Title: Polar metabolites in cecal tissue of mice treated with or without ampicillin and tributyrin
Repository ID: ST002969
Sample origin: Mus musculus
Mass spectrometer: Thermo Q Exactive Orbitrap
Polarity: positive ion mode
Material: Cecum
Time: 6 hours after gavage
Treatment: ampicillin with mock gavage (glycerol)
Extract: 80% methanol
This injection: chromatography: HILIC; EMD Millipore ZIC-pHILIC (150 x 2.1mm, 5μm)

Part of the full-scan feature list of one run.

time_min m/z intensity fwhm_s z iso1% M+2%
12.95 548.081 8.0e4 19 2 98 -
12.95 440.061 6.9e4 13 - - -
12.97 71.073 3.1e5 11 - - -
12.97 198.089 2.7e5 9 - - -
12.98 810.270 8.5e5 9 1 30 15
12.98 783.299 4.9e5 9 2 60 -
12.98 662.737 2.8e5 11 2 54 -
12.98 791.288 1.8e5 9 2 57 -
12.98 593.189 1.3e5 11 1 29 -
12.98 619.186 1.0e5 13 - - -
12.98 794.797 9.7e4 9 - - -
12.98 726.300 8.3e4 11 - - -
12.98 802.785 8.2e4 11 2 65 -
12.98 455.191 7.9e4 11 - - -
12.98 451.187 7.6e4 13 - - -
12.98 621.291 6.9e4 15 2 56 -
13.00 72.055 6.4e5 7 - - -
13.00 58.065 6.4e5 20 - - -
13.00 184.073 4.9e5 15 - - -
13.00 58.064 4.7e5 20 - - -
13.01 522.202 4.9e5 15 - - -
13.01 541.208 1.2e5 13 - - -
13.01 627.172 9.4e4 17 1 39 -
13.01 600.267 9.1e4 17 - - -
13.01 457.111 7.5e4 17 - - -
13.01 780.302 7.0e4 11 1 37 -
13.03 57.045 4.5e5 6 - - -
13.03 59.073 2.8e5 11 - - -
13.04 668.264 7.5e5 13 1 24 4
13.04 488.202 1.7e5 20 - - -
13.07 261.118 5.1e5 17 - - -
13.07 204.123 3.7e5 9 - - -
13.07 684.237 1.6e5 13 1 26 9
13.07 766.283 7.2e4 22 - - -
13.10 786.163 8.1e5 13 1 38 9
13.10 493.153 2.2e5 15 1 21 -
13.10 744.300 1.5e5 17 - - -
13.10 580.285 1.3e5 15 1 28 -
13.10 463.180 1.2e5 15 2 42 -
13.10 799.332 8.9e4 11 - - -
13.13 618.268 1.3e5 15 1 25 -
13.16 249.156 6.7e5 9 - - -
13.16 542.232 2.4e5 15 1 18 -
13.16 782.387 2.0e5 11 1 30 6
13.19 91.058 6.8e5 7 - - -
13.19 673.301 1.1e5 13 1 25 -
13.22 264.143 5.9e5 17 - - -
13.22 115.050 5.0e5 24 - - -
13.23 656.354 1.4e5 9 1 22 -
13.23 754.373 1.2e5 11 1 29 -
13.23 509.181 9.8e4 13 1 21 -
13.23 442.192 7.6e4 25 1 20 -
13.23 787.423 7.0e4 9 1 31 -
13.25 350.101 4.8e5 13 - - -
13.26 678.337 7.0e4 9 1 24 -
13.31 154.059 8.7e5 15 - - -
13.31 170.033 5.5e5 15 - - -
13.35 343.164 6.4e5 11 - - -
13.35 60.081 1.8e5 49 - - -
13.38 274.092 8.0e5 13 - - -
13.41 191.103 5.2e5 13 - - -
13.41 247.129 4.2e5 13 - - -
13.41 250.051 3.4e5 11 - - -
13.41 328.106 3.1e5 17 - - -
13.41 234.077 1.9e5 25 - - -
13.42 471.192 8.1e4 15 1 23 -
13.42 584.303 7.2e4 15 1 30 9
13.44 91.052 6.7e5 15 - - -
13.44 365.105 4.7e5 10 - - -
13.44 202.082 4.0e5 11 - - -
13.44 160.076 3.7e5 19 - - -
13.44 241.129 3.5e5 10 - - -
13.44 381.079 3.1e5 8 - - -
13.44 230.113 2.0e5 8 - - -
13.44 250.128 1.7e5 6 - - -
13.44 99.055 1.3e5 36 - - -
13.44 405.209 1.3e5 10 - - -
13.45 538.175 1.5e5 13 1 21 6
13.45 450.214 1.3e5 11 1 19 -
13.45 462.182 8.3e4 13 1 20 -
13.45 448.194 7.5e4 13 1 18 -
13.45 554.149 7.4e4 15 1 22 -
13.47 72.977 8.6e5 13 - - -
13.47 56.050 6.5e5 11 - - -
13.47 198.087 4.8e5 11 - - -
13.47 84.044 3.7e5 13 - - -
13.47 177.102 3.0e5 23 - - -
13.47 161.092 2.8e5 15 - - -
13.47 264.119 2.2e5 11 - - -
13.47 166.086 1.3e5 19 - - -
13.47 90.027 1.2e5 11 - - -
13.47 115.063 9.6e4 19 - - -
13.48 593.267 2.5e5 13 1 28 7
13.48 615.249 1.4e5 11 1 30 10
13.48 631.223 1.2e5 11 1 30 10
13.50 107.065 3.3e5 15 - - -
13.50 121.062 3.2e5 13 - - -
13.50 188.092 2.9e5 13 - - -
13.50 257.090 2.5e5 11 - - -
13.50 395.095 2.5e5 15 - - -
13.50 78.067 2.4e5 15 - - -
13.50 146.081 2.0e5 32 - - -
13.50 194.033 1.7e5 21 - - -
13.50 167.013 1.3e5 25 - - -
13.50 170.092 1.2e5 29 - - -
13.50 144.102 1.0e5 27 - - -
13.51 476.198 5.3e5 13 1 18 5
13.51 565.156 1.5e5 19 1 28 9
13.51 590.210 7.3e4 15 1 27 -
13.54 144.982 3.0e5 13 - - -
13.54 163.133 2.7e5 38 - - -
13.54 328.186 1.5e5 11 - - -
13.54 261.056 1.3e5 11 - - -
13.54 446.188 5.4e5 13 1 18 -
13.54 735.254 3.2e5 13 1 28 7
13.57 58.065 1.9e5 10 - - -
13.57 162.112 1.4e5 17 - - -
13.57 188.128 1.3e5 17 - - -
13.57 367.164 1.2e5 21 - - -
13.57 98.984 1.1e5 13 - - -
13.57 196.073 1.1e5 8 - - -
13.57 143.081 1.1e5 19 - - -
13.57 625.173 8.1e4 11 1 25 -
13.60 194.084 8.6e5 47 - - -
13.60 176.092 7.8e5 11 - - -
13.60 132.102 6.3e5 110 - - -
13.60 160.108 4.7e5 17 - - -
13.60 195.086 4.0e5 15 - - -
13.60 269.040 3.0e5 17 - - -
13.60 95.060 2.7e5 34 - - -
13.60 106.086 2.3e5 34 - - -
13.60 102.091 2.2e5 40 - - -
13.60 218.102 2.1e5 17 - - -
13.60 147.089 1.9e5 13 - - -
13.60 147.113 1.8e5 23 - - -
13.60 236.113 1.7e5 25 - - -
13.60 285.014 1.7e5 15 - - -
13.60 302.087 1.6e5 11 - - -
13.60 183.043 1.3e5 15 - - -
13.60 241.154 1.1e5 30 - - -
13.60 98.060 8.7e4 15 - - -
13.60 343.209 8.4e4 17 - - -
13.60 153.033 8.2e4 10 - - -
13.60 214.099 7.7e4 21 - - -
13.60 287.124 7.5e4 11 - - -
13.60 157.097 7.2e4 8 - - -
13.60 172.097 7.2e4 13 - - -
13.63 112.087 5.2e5 32 - - -
13.63 111.055 2.9e5 34 - - -
13.63 344.091 2.2e5 15 - - -
13.63 357.139 2.2e5 15 - - -
13.63 232.092 1.9e5 21 - - -
13.63 194.118 1.7e5 32 - - -
13.63 172.116 1.5e5 30 - - -
13.63 204.098 1.2e5 13 - - -
13.63 109.028 1.1e5 11 - - -
13.63 151.096 9.5e4 17 - - -
13.63 375.169 8.9e4 13 - - -
13.63 256.093 8.1e4 11 - - -
13.63 141.037 7.5e4 15 - - -
13.63 275.124 7.5e4 15 - - -
13.64 572.196 2.9e5 15 1 27 8
13.64 588.955 2.8e5 21 3 89 -
13.66 200.067 2.0e5 30 - - -
13.66 124.087 1.9e5 36 - - -
13.66 286.601 1.3e5 17 - - -
13.66 240.142 1.0e5 29 - - -
13.66 279.119 7.3e4 11 - - -
13.67 810.134 1.7e5 13 1 27 9
13.67 622.789 8.0e4 17 2 62 -
13.67 466.160 7.7e4 17 1 19 -
13.70 120.102 6.9e5 123 - - -
13.70 178.059 3.9e5 23 - - -
13.70 118.079 3.8e5 29 - - -
13.70 192.087 3.1e5 27 - - -
13.70 366.064 2.7e5 15 - - -
13.70 199.082 2.7e5 13 - - -
13.70 286.151 2.6e5 13 - - -
13.70 82.052 2.3e5 27 - - -
13.70 160.075 1.9e5 15 - - -
13.70 361.068 1.8e5 13 - - -
13.70 164.091 1.7e5 27 - - -
13.70 173.021 1.6e5 13 - - -
13.70 124.039 1.6e5 34 - - -
13.70 244.191 1.3e5 29 - - -
13.70 210.076 1.2e5 11 - - -
13.70 122.081 1.2e5 27 - - -
13.70 368.060 1.1e5 13 - - -
13.70 100.039 9.4e4 27 - - -
13.70 222.097 9.4e4 21 - - -
13.70 332.097 8.5e4 10 - - -
13.70 113.071 8.3e4 30 - - -
13.70 297.144 7.0e4 11 - - -
13.70 155.107 7.0e4 17 - - -
13.70 440.177 1.2e5 21 - - -
13.73 162.076 8.3e5 13 1 8 -
13.73 276.196 3.3e5 40 - - -
13.73 323.127 3.2e5 13 - - -
13.73 259.092 2.9e5 13 - - -
13.73 235.092 2.6e5 11 - - -
